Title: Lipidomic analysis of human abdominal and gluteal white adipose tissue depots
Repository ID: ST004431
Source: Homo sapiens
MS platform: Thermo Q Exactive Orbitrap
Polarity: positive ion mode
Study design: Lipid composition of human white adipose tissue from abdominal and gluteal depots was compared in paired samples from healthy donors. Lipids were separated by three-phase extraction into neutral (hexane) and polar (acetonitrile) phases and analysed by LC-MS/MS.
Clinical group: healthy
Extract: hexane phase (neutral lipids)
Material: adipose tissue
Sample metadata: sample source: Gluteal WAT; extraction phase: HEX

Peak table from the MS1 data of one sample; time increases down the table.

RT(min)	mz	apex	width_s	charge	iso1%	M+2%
27.69	584.526	3.8e5	591	-	-	-
27.69	684.204	3.5e5	591	-	-	-
27.69	618.349	2.7e5	575	1	38	-
27.69	611.186	2.1e5	564	-	-	-
27.69	325.201	7.5e4	35	-	-	-
27.69	298.246	7.5e4	29	-	-	-
27.73	447.347	3.5e5	514	-	-	-
27.73	376.270	1.6e5	455	-	-	-
27.73	558.511	8.7e4	64	-	-	-
27.73	371.327	7.9e4	32	-	-	-
27.73	531.409	7.4e4	48	-	-	-
27.77	273.185	2.9e5	506	-	-	-
27.77	758.223	2.4e5	575	-	-	-
27.77	637.306	2.2e5	535	-	-	-
27.77	427.847	1.7e5	471	-	-	-
27.77	340.293	1.1e5	463	-	-	-
27.77	270.215	9.3e4	266	-	-	-
27.77	838.747	8.6e4	24	-	-	-
27.82	272.259	6.9e5	601	-	-	-
27.82	438.380	5.8e5	596	-	-	-
27.82	252.998	2.3e5	519	-	-	-
27.82	647.384	1.6e5	473	-	-	-
27.82	425.365	1.4e5	465	-	-	-
27.82	601.521	1.2e5	435	-	-	-
27.82	332.840	9.7e4	136	-	-	-
27.82	670.563	9.5e4	211	-	-	-
27.82	550.219	9.1e4	83	-	-	-
27.82	557.446	9.0e4	107	-	-	-
27.82	894.807	9.0e4	29	-	-	-
27.82	931.778	7.7e4	40	-	-	-
27.86	878.739	2.3e5	516	-	-	-
27.86	287.222	1.1e5	387	-	-	-
27.86	291.872	1.0e5	214	-	-	-
27.86	337.274	9.4e4	246	-	-	-
27.86	283.840	8.8e4	64	-	-	-
27.86	476.330	8.5e4	109	-	-	-
27.86	668.547	8.4e4	91	-	-	-
27.86	460.784	8.3e4	19	-	-	-
27.86	370.295	7.7e4	53	-	-	-
27.86	417.818	7.5e4	45	-	-	-
27.91	313.098	1.7e5	540	-	-	-
27.91	454.294	7.3e4	21	-	-	-
27.95	404.301	1.1e5	357	-	-	-
28.00	446.276	1.4e6	643	-	-	-
28.00	654.333	2.6e5	522	-	-	-
28.00	291.253	2.5e5	625	-	-	-
28.00	256.264	1.8e5	540	-	-	-
28.00	255.159	1.1e5	414	-	-	-
28.00	258.136	1.0e5	24	-	-	-
28.00	280.236	1.0e5	335	-	-	-
28.00	256.821	9.4e4	29	-	-	-
28.00	453.399	8.8e4	85	-	-	-
28.00	767.696	7.7e4	16	-	-	-
28.04	314.147	3.3e5	519	-	-	-
28.04	372.320	2.7e5	527	-	-	-
28.04	300.217	9.7e4	163	-	-	-
28.04	424.203	8.6e4	80	-	-	-
28.08	388.343	1.7e5	546	-	-	-
28.08	572.489	9.1e4	74	-	-	-
28.08	255.196	8.7e4	101	-	-	-
28.13	674.412	2.0e5	548	-	-	-
28.13	265.180	1.6e5	530	-	-	-
28.13	264.853	8.7e4	61	-	-	-
28.13	263.165	8.5e4	85	-	-	-
28.17	251.186	9.5e5	593	-	-	-
28.17	265.217	1.7e5	593	-	-	-
28.17	432.332	9.1e4	27	-	-	-
28.17	276.879	8.5e4	72	-	-	-
28.22	335.221	1.0e5	351	-	-	-
28.22	550.492	9.6e4	179	-	-	-
28.22	289.178	7.9e4	56	-	-	-
28.26	930.778	1.0e5	43	-	-	-
28.26	885.782	7.3e4	19	-	-	-
28.31	612.557	1.1e6	601	-	-	-
28.31	420.320	2.2e5	514	-	-	-
28.31	363.253	1.7e5	468	-	-	-
28.31	513.420	1.1e5	427	-	-	-
28.31	932.792	9.5e4	21	-	-	-
28.31	371.327	7.8e4	13	-	-	-
28.35	370.129	2.2e5	533	-	-	-
28.35	615.487	1.1e5	160	-	-	-
28.35	452.235	8.0e4	40	-	-	-
28.39	363.311	1.0e5	379	-	-	-
28.53	419.248	3.5e5	635	-	-	-
28.53	685.204	2.2e5	580	-	-	-
28.53	495.835	1.5e5	457	-	-	-
28.53	288.956	1.2e5	346	-	-	-
28.53	550.219	9.6e4	27	-	-	-
28.53	699.597	7.7e4	13	-	-	-
28.53	522.386	7.7e4	21	-	-	-
28.53	767.697	7.6e4	32	-	-	-
28.57	251.201	3.5e5	572	-	-	-
28.57	258.136	9.9e4	45	-	-	-
28.62	344.866	2.0e5	452	-	-	-
28.62	834.719	8.8e4	13	-	-	-
28.62	502.375	8.2e4	61	-	-	-
28.66	255.232	2.1e5	572	-	-	-
28.66	328.358	1.1e5	398	-	-	-
28.66	682.563	9.4e4	104	-	-	-
28.66	392.796	9.2e4	72	-	-	-
28.66	684.578	8.0e4	19	-	-	-
28.70	402.825	1.8e5	384	-	-	-
28.70	924.751	9.3e4	40	-	-	-
28.70	932.792	8.7e4	19	-	-	-
28.70	845.745	8.5e4	13	-	-	-
28.84	497.832	9.3e4	72	-	-	-
28.84	869.698	9.0e4	61	-	-	-
28.88	613.561	4.8e5	601	-	-	-
28.88	468.816	1.6e5	414	-	-	-
28.88	268.199	1.3e5	519	-	-	-
28.88	576.508	9.0e4	227	-	-	-
28.88	557.446	9.0e4	61	-	-	-
28.88	896.721	8.9e4	21	-	-	-
28.88	776.641	8.5e4	40	-	-	-
28.93	298.246	8.2e4	37	-	-	-
28.93	558.511	7.9e4	74	-	-	-
28.97	846.486	8.3e4	40	-	-	-
29.10	737.613	8.5e4	19	-	-	-
29.10	312.225	8.2e4	19	-	-	-
29.15	341.094	8.0e4	29	-	-	-
29.19	370.296	7.8e4	32	-	-	-
29.24	400.828	2.0e5	409	-	-	-
29.24	311.258	1.8e5	564	-	-	-
29.24	313.366	1.5e5	546	-	-	-
29.24	274.882	1.4e5	406	-	-	-
29.24	530.407	1.0e5	244	-	-	-
29.24	269.175	7.8e4	35	-	-	-
29.28	528.426	9.9e4	223	-	-	-
29.28	276.879	7.6e4	24	-	-	-
29.28	432.333	7.1e4	27	-	-	-
29.33	253.180	1.5e5	441	-	-	-
29.33	932.793	8.2e4	21	-	-	-
29.33	281.212	7.6e4	48	-	-	-
29.33	682.563	7.6e4	56	-	-	-
29.33	478.928	7.3e4	19	-	-	-
29.37	336.238	8.1e4	29	-	-	-
29.37	453.399	8.1e4	53	-	-	-
29.41	470.813	1.6e5	395	-	-	-
29.41	702.537	1.0e5	175	-	-	-
29.41	869.698	9.2e4	101	-	-	-
29.41	325.200	7.8e4	64	-	-	-
29.41	766.620	7.4e4	11	-	-	-
29.46	563.822	1.3e5	452	-	-	-
29.46	476.330	8.6e4	40	-	-	-
29.50	592.542	1.1e5	395	-	-	-
29.50	793.676	8.4e4	32	-	-	-
29.59	773.275	8.6e4	90	-	-	-
29.59	334.837	7.7e4	19	-	-	-
29.68	275.258	2.2e5	511	-	-	-
29.72	336.311	1.4e5	468	-	-	-
29.77	286.959	3.3e5	370	-	-	-
29.77	275.201	1.0e5	355	-	-	-
29.77	565.819	9.6e4	98	-	-	-
29.77	846.486	9.1e4	19	-	-	-
29.81	342.869	3.2e5	463	-	-	-
29.81	300.217	9.4e4	16	-	-	-
29.86	312.226	8.6e4	27	-	-	-
29.90	284.994	1.4e5	414	-	-	-
29.90	298.246	9.0e4	48	-	-	-
29.95	552.198	1.1e5	447	-	-	-
29.95	570.437	8.1e4	35	-	-	-
29.95	648.464	7.9e4	45	-	-	-
30.03	496.422	3.2e5	627	-	-	-
30.03	596.437	9.8e4	114	-	-	-
30.03	737.613	9.8e4	85	-	-	-
30.03	476.330	9.2e4	27	-	-	-
30.03	255.196	9.2e4	37	-	-	-
30.03	954.756	8.4e4	13	-	-	-
30.03	282.280	7.6e4	19	-	-	-
30.08	410.857	6.1e5	433	-	-	-
30.08	415.273	3.2e5	449	-	-	-
30.12	350.327	2.0e5	569	-	-	-
30.17	550.219	8.8e4	56	-	-	-
30.17	257.136	8.4e4	58	-	-	-
30.17	834.719	8.4e4	37	-	-	-
30.21	493.351	1.7e5	487	-	-	-
30.26	284.910	2.4e5	500	-	-	-
30.26	538.800	1.5e5	392	-	-	-
30.26	267.158	8.8e4	141	-	-	-
30.26	432.333	8.0e4	13	-	-	-
30.30	616.817	2.6e5	292	-	-	-
30.30	655.336	9.3e4	271	-	-	-
30.30	271.189	8.3e4	45	-	-	-
30.30	924.750	7.9e4	29	-	-	-
30.34	293.173	1.0e5	335	-	-	-
30.34	319.225	7.0e4	16	-	-	-
30.39	699.797	1.1e5	258	-	-	-
30.43	425.135	8.8e4	96	-	-	-
30.48	556.944	9.4e4	27	-	-	-
30.52	740.766	1.1e5	207	-	-	-
30.52	507.860	9.8e4	223	-	-	-
30.52	453.399	9.3e4	133	-	-	-
30.52	830.808	9.0e4	66	-	-	-
30.57	834.718	7.2e4	37	-	-	-
30.61	371.327	8.1e4	37	-	-	-
30.65	286.908	9.0e4	144	-	-	-
30.65	341.094	7.9e4	27	-	-	-
30.70	369.888	2.3e5	511	-	-	-
30.70	459.303	1.0e5	125	-	-	-
30.70	371.102	1.0e5	170	-	-	-
30.70	276.879	8.3e4	24	-	-	-
30.70	300.217	8.2e4	58	-	-	-
30.74	309.206	2.7e5	604	-	-	-
30.74	570.437	9.8e4	128	-	-	-
30.74	464.912	9.6e4	149	-	-	-
30.74	780.635	8.2e4	24	-	-	-
30.74	701.255	7.7e4	29	-	-	-
30.79	425.215	3.4e5	506	-	-	-
30.79	556.443	3.0e5	583	1	29	-
30.79	565.819	8.0e4	37	-	-	-
30.88	252.051	1.2e5	427	-	-	-
30.96	475.310	1.0e5	351	-	-	-
30.96	932.793	9.2e4	45	-	-	-
30.96	557.865	7.5e4	37	-	-	-
31.01	330.009	1.7e5	495	-	-	-
31.01	550.492	1.1e5	82	-	-	-
31.01	837.739	8.5e4	43	-	-	-
31.01	672.527	7.4e4	24	-	-	-
31.05	314.278	1.1e5	460	-	-	-
31.05	363.172	8.7e4	35	-	-	-
31.05	298.246	8.6e4	32	-	-	-
31.10	478.845	4.8e5	398	-	-	-
31.10	273.262	1.3e5	495	-	-	-
31.10	553.461	1.2e5	290	-	-	-
31.10	767.785	9.0e4	37	-	-	-
31.10	522.386	9.0e4	221	-	-	-
31.10	575.848	8.2e4	125	-	-	-
31.10	838.749	8.1e4	29	-	-	-
31.10	688.522	6.9e4	19	-	-	-
31.14	455.314	1.6e5	460	-	-	-
31.19	686.440	1.2e5	330	-	-	-
31.19	381.225	1.1e5	263	-	-	-
31.19	623.305	7.1e4	13	-	-	-
31.23	281.174	1.5e5	514	-	-	-
31.27	659.288	1.5e5	408	-	-	-
31.27	298.347	1.4e5	519	-	-	-
31.32	429.262	1.9e5	479	-	-	-
31.32	260.949	1.0e5	274	-	-	-
31.32	576.507	8.0e4	21	-	-	-
31.36	337.216	7.9e4	19	-	-	-
31.41	569.434	1.9e5	282	-	-	-
31.41	556.944	9.8e4	109	-	-	-
31.41	470.333	8.9e4	61	-	-	-
31.41	271.189	8.5e4	19	-	-	-
31.41	269.175	8.2e4	37	-	-	-
31.41	648.463	8.2e4	37	-	-	-
31.41	780.636	7.7e4	40	-	-	-
31.45	454.294	1.2e5	263	-	-	-
31.50	674.775	1.2e5	295	-	-	-
31.50	572.489	8.4e4	27	-	-	-
31.50	550.219	7.9e4	27	-	-	-
31.54	267.196	6.7e5	588	-	-	-
31.67	337.274	8.4e4	50	-	-	-
31.67	766.619	8.2e4	53	-	-	-
31.76	412.854	3.9e5	427	-	-	-
31.76	348.991	2.2e5	416	-	-	-
31.76	478.928	8.8e4	24	-	-	-
31.76	596.437	8.2e4	32	-	-	-
31.81	469.330	2.8e5	452	-	-	-
31.81	536.803	1.6e5	392	-	-	-
31.81	576.507	9.0e4	32	-	-	-
31.85	261.077	1.8e5	367	-	-	-
31.89	337.235	1.1e5	311	-	-	-
31.89	834.719	9.4e4	16	-	-	-
31.89	426.219	8.8e4	45	-	-	-
31.94	442.302	2.0e5	460	-	-	-
31.94	362.226	8.4e4	27	-	-	-
31.98	393.299	8.4e5	468	-	-	-
31.98	682.807	3.2e5	247	-	-	-
31.98	685.437	2.4e5	463	-	-	-
31.98	684.804	2.1e5	239	-	-	-
31.98	604.791	1.5e5	370	-	-	-
31.98	269.248	1.4e5	551	-	-	-
31.98	488.956	1.3e5	247	-	-	-
31.98	502.375	8.0e4	16	-	-	-
32.03	354.895	3.9e5	308	-	-	-
32.03	820.779	1.3e5	210	-	-	-
32.03	448.351	9.9e4	96	-	-	-
32.03	420.969	9.5e4	138	-	-	-
32.03	518.884	9.2e4	32	-	-	-
32.03	793.676	8.2e4	72	-	-	-
32.03	300.217	7.9e4	32	-	-	-
32.07	450.896	1.1e5	194	-	-	-
32.07	930.849	8.9e4	19	-	-	-
32.07	470.333	8.6e4	37	-	-	-
32.12	860.773	8.5e4	29	-	-	-
32.16	546.832	4.5e5	303	-	-	-
32.16	521.382	2.6e5	500	-	-	-
32.16	394.302	2.3e5	481	-	-	-
32.16	886.767	1.2e5	133	-	-	-
32.16	954.756	1.1e5	133	-	-	-
32.16	500.395	9.2e4	11	-	-	-
32.20	430.244	1.9e5	268	-	-	-
32.20	672.778	1.5e5	300	-	-	-
32.20	742.762	1.0e5	173	-	-	-
32.20	285.298	9.6e4	61	-	-	-
32.20	255.196	8.9e4	61	-	-	-
32.20	478.179	8.4e4	24	-	-	-
32.20	263.082	8.3e4	21	-	-	-
32.25	441.298	7.1e5	465	-	-	-
32.25	889.769	1.1e5	319	-	-	-
32.25	550.219	8.1e4	24	-	-	-
32.25	275.201	8.1e4	19	-	-	-
32.29	469.394	1.1e5	406	-	-	-
32.34	752.791	1.9e5	218	-	-	-
32.34	270.280	1.5e5	433	-	-	-
32.34	631.810	1.2e5	292	-	-	-
32.34	767.784	9.0e4	19	-	-	-
32.34	687.203	8.4e4	27	-	-	-
32.34	341.094	7.4e4	13	-	-	-
32.38	614.819	4.0e5	268	-	-	-
32.38	480.841	3.1e5	319	-	-	-
32.38	548.829	3.0e5	298	-	-	-
32.38	606.788	1.4e5	330	-	-	-
32.38	615.487	9.7e4	93	-	-	-
32.38	251.163	9.3e4	332	-	-	-
32.38	557.446	9.2e4	53	-	-	-
32.38	497.832	9.0e4	80	-	-	-
32.38	270.215	8.6e4	19	-	-	-
32.43	352.898	1.3e6	322	-	-	-
32.43	750.794	2.6e5	226	-	-	-
32.43	349.060	2.6e5	427	-	-	-
32.43	918.811	2.1e5	500	-	-	-
32.43	818.782	2.0e5	189	-	-	-
32.47	429.241	7.0e5	287	-	-	-
32.47	437.876	3.7e5	506	-	-	-
32.47	505.864	2.9e5	319	-	-	-
32.47	573.851	2.6e5	282	-	-	-
32.47	385.235	1.7e5	449	-	-	-
32.47	439.872	1.3e5	424	-	-	-
32.51	709.826	2.4e5	197	-	-	-
32.51	641.839	2.3e5	231	-	-	-
32.51	350.988	2.2e5	332	-	-	-
32.51	385.155	1.7e5	330	-	-	-
32.51	777.813	1.6e5	205	-	-	-
32.51	845.801	1.5e5	181	-	-	-
32.51	575.848	9.3e4	19	-	-	-
32.51	352.984	8.4e4	29	-	-	-
32.56	488.873	1.4e6	247	-	-	-
32.56	556.861	1.1e6	218	-	-	-
32.56	259.133	5.5e5	202	-	-	-
32.56	422.882	5.5e5	266	-	-	-
32.56	490.870	4.3e5	244	-	-	-
32.56	332.331	3.2e5	572	-	-	-
32.56	694.833	3.0e5	146	-	-	-
32.56	311.929	2.1e5	274	-	-	-
32.56	425.135	1.4e5	61	-	-	-
32.56	913.786	1.2e5	19	-	-	-
32.56	289.178	1.0e5	213	-	-	-
32.56	894.806	8.9e4	29	-	-	-
32.60	624.848	1.1e6	186	-	-	-
32.60	447.905	1.0e6	21	-	-	-
32.60	692.836	9.6e5	125	-	-	-
32.60	760.823	8.6e5	56	-	-	-
32.60	270.978	8.4e5	21	-	-	-
32.60	583.880	8.3e5	16	-	-	-
32.60	515.892	8.1e5	21	-	-	-
32.60	451.231	7.2e5	130	1	24	-
32.60	828.810	6.9e5	19	-	-	-
32.60	651.867	6.4e5	16	-	-	-
32.60	423.200	6.4e5	255	1	25	-
32.60	719.855	6.1e5	13	-	-	-
32.60	379.917	6.1e5	104	-	-	-
32.60	896.798	5.3e5	13	-	-	-
32.60	787.842	5.0e5	13	-	-	-
32.60	299.111	4.6e5	514	-	-	-
32.60	964.784	4.3e5	11	-	-	-
32.60	558.858	4.1e5	202	-	-	-
32.60	855.829	4.0e5	13	-	-	-
32.60	474.941	3.9e5	13	-	-	-
32.60	923.816	3.5e5	13	-	-	-
32.60	626.845	3.4e5	175	-	-	-
32.60	365.106	3.4e5	16	-	-	-
32.60	365.278	3.3e5	13	-	-	-
32.60	542.928	3.1e5	13	-	-	-
32.60	343.296	3.0e5	588	-	-	-
32.60	762.820	2.9e5	19	-	-	-
32.60	1032.772	2.7e5	13	-	-	-
32.60	417.346	2.6e5	64	-	-	-
32.60	991.804	2.6e5	11	-	-	-
32.60	340.358	2.5e5	583	-	-	-
32.60	678.903	2.4e5	13	-	-	-
32.60	830.808	2.3e5	19	-	-	-
32.60	304.155	2.3e5	338	-	-	-
32.60	1059.791	2.2e5	11	-	-	-
32.60	294.241	1.7e5	21	-	-	-
32.60	640.586	1.7e5	543	-	-	-
32.60	479.262	1.7e5	98	-	-	-
32.60	651.336	1.3e5	263	-	-	-
32.60	623.304	1.2e5	61	-	-	-
32.60	319.225	1.0e5	29	-	-	-
32.60	834.718	9.8e4	16	-	-	-
32.65	736.858	1.4e6	11	-	-	-
32.65	446.888	1.3e6	11	-	-	-
32.65	804.845	1.2e6	11	-	-	-
32.65	872.833	1.1e6	11	-	-	-
32.65	256.962	1.1e6	16	-	-	-
32.65	514.876	9.4e5	11	-	-	-
32.65	1178.777	9.4e5	11	-	-	-
32.65	378.901	8.5e5	13	-	-	-
